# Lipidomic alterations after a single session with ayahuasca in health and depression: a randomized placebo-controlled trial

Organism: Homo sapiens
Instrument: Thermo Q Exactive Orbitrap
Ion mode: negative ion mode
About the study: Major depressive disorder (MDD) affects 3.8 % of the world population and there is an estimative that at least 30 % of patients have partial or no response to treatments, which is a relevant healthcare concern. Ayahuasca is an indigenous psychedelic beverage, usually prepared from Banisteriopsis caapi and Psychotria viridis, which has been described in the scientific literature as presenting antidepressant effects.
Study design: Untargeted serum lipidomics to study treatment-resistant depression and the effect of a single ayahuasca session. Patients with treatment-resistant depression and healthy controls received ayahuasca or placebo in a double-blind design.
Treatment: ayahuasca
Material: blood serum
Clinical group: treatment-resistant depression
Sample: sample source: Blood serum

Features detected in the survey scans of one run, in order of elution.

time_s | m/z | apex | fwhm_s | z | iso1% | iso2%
19 | 689.7126 | 1.0e5 | 15 | - | - | -
19 | 504.8306 | 1.0e5 | 19 | - | - | -
19 | 550.8597 | 9.3e4 | 20 | - | - | -
19 | 350.8726 | 9.2e4 | 23 | - | - | -
19 | 353.8567 | 8.2e4 | 14 | - | - | -
20 | 522.8408 | 2.8e5 | 15 | - | - | -
20 | 329.9586 | 1.5e5 | 19 | - | - | -
21 | 502.8335 | 1.8e5 | 17 | - | - | -
21 | 492.8484 | 1.8e5 | 14 | - | - | -
21 | 425.8559 | 1.6e5 | 17 | - | - | -
21 | 413.8238 | 1.0e5 | 16 | - | - | -
21 | 427.8526 | 9.5e4 | 14 | - | - | -
21 | 157.0505 | 9.1e4 | 29 | - | - | -
21 | 139.0230 | 8.1e4 | 13 | - | - | -
22 | 349.8751 | 2.0e5 | 20 | - | - | -
22 | 360.9485 | 1.4e5 | 18 | - | - | -
22 | 414.8709 | 3.9e5 | 20 | - | - | -
22 | 406.9361 | 2.9e5 | 20 | - | - | -
22 | 236.9531 | 2.7e5 | 20 | - | - | -
22 | 449.8456 | 1.9e5 | 21 | - | - | -
22 | 510.8099 | 1.9e5 | 24 | 1 | 41 | -
22 | 568.8282 | 1.0e5 | 13 | - | - | -
22 | 402.9953 | 7.8e4 | 11 | - | - | -
22 | 273.0982 | 7.5e4 | 6 | - | - | -
22 | 229.0716 | 7.3e4 | 8 | - | - | -
22 | 377.0037 | 7.2e4 | 16 | - | - | -
22 | 187.0613 | 6.7e4 | 22 | - | - | -
23 | 125.9003 | 2.1e5 | 9 | - | - | -
23 | 172.9655 | 1.2e5 | 17 | - | - | -
23 | 251.1482 | 8.1e4 | 26 | - | - | -
23 | 175.9541 | 7.4e4 | 7 | - | - | -
23 | 431.2284 | 6.9e4 | 28 | - | - | -
23 | 253.1445 | 6.9e4 | 9 | - | - | -
23 | 163.0765 | 6.8e4 | 10 | - | - | -
24 | 426.8527 | 2.8e5 | 20 | - | - | -
24 | 237.9503 | 2.1e5 | 18 | - | - | -
24 | 766.6900 | 8.4e4 | 12 | - | - | -
24 | 484.9136 | 8.4e4 | 20 | - | - | -
24 | 316.8860 | 8.0e4 | 12 | - | - | -
24 | 276.9684 | 7.6e4 | 25 | - | - | -
